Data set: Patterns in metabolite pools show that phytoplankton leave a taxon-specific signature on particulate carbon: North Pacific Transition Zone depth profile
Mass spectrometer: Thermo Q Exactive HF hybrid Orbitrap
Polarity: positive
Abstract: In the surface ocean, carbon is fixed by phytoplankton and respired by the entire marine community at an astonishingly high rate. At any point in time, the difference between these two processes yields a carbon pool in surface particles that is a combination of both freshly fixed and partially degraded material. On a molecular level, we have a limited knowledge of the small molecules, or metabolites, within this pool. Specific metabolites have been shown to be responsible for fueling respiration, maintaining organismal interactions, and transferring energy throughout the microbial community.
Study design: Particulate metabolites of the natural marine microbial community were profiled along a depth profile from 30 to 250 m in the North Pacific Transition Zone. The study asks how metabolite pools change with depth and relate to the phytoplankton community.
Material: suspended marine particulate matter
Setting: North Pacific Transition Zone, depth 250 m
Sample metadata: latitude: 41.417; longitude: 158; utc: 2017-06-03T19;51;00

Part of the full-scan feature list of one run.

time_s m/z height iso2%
1256 202.040 2.7e4 -
1257 95.050 5.6e4 -
1258 143.067 5.5e4 -
1258 186.149 2.5e4 -
1259 200.042 1.1e5 -
1259 193.063 2.9e4 -
1259 94.546 1.2e5 -
1260 181.048 3.6e4 -
1260 333.082 2.6e4 -
1261 279.890 2.6e4 -
1261 222.149 2.5e4 -
1262 295.978 2.8e4 -
1265 649.883 3.8e4 -
1266 523.895 4.4e4 -
1266 352.980 4.0e4 -
1266 280.002 2.5e4 -
1267 207.018 2.7e4 -
1268 94.546 1.0e5 -
1268 165.064 9.0e4 -
1268 199.006 6.3e4 -
1268 240.998 5.1e4 -
1270 185.026 2.5e4 -
1270 669.865 2.4e4 -
1271 328.978 5.4e4 -
1271 397.971 3.5e4 -
1272 201.039 1.2e5 -
1272 95.050 5.7e4 -
1272 214.100 5.6e4 -
1272 525.894 3.9e4 -
1272 173.992 2.6e4 -
1272 269.011 1.4e5 -
1272 94.546 9.6e4 -
1272 140.067 5.0e4 -
1272 496.918 3.9e4 -
1272 503.912 3.1e4 -
1272 122.097 2.7e4 -
1272 114.055 2.5e4 -
1273 115.123 3.9e4 -
1273 648.886 2.6e4 -
1273 186.149 2.5e4 -
1273 167.062 2.5e4 -
1274 126.091 2.5e4 -
1277 314.002 1.0e5 -
1278 171.102 2.9e4 -
1279 125.020 2.9e4 -
1279 394.007 2.7e4 -
1279 650.884 2.5e4 -
1280 153.091 3.2e4 -
1280 255.963 3.0e4 -
1281 86.909 2.5e4 -
1284 208.039 3.7e4 -
1284 237.001 3.0e4 -
1284 165.064 7.9e4 -
1284 313.176 2.5e4 -
1287 234.134 2.5e4 -
1287 227.519 2.5e4 -
1292 119.069 3.2e4 -
1294 152.039 3.6e4 -
1294 120.982 2.5e4 -
1295 94.546 1.0e5 -
1295 238.988 8.6e4 -
1295 398.994 2.8e4 -
1296 239.985 8.9e4 -
1296 169.046 3.9e4 -
1296 311.966 3.3e4 -
1296 187.999 3.0e4 -
1296 240.986 2.9e4 -
1297 307.956 4.4e4 -
1297 418.952 2.8e4 -
1298 274.057 2.8e4 -
1299 123.965 3.5e4 -
1302 253.965 6.1e4 -
1302 304.960 2.8e4 -
1303 237.954 3.8e4 -
1303 238.951 3.5e4 -
1305 95.050 6.0e4 -
1306 195.121 3.8e4 -
1307 113.060 2.8e4 -
1308 245.969 2.9e4 -
1308 225.984 2.7e4 -
1308 178.963 2.5e4 -
1308 305.957 2.5e4 -
1310 303.926 3.5e4 -
1315 198.009 2.6e4 -
1315 365.207 2.5e4 -
1317 152.948 2.7e4 -
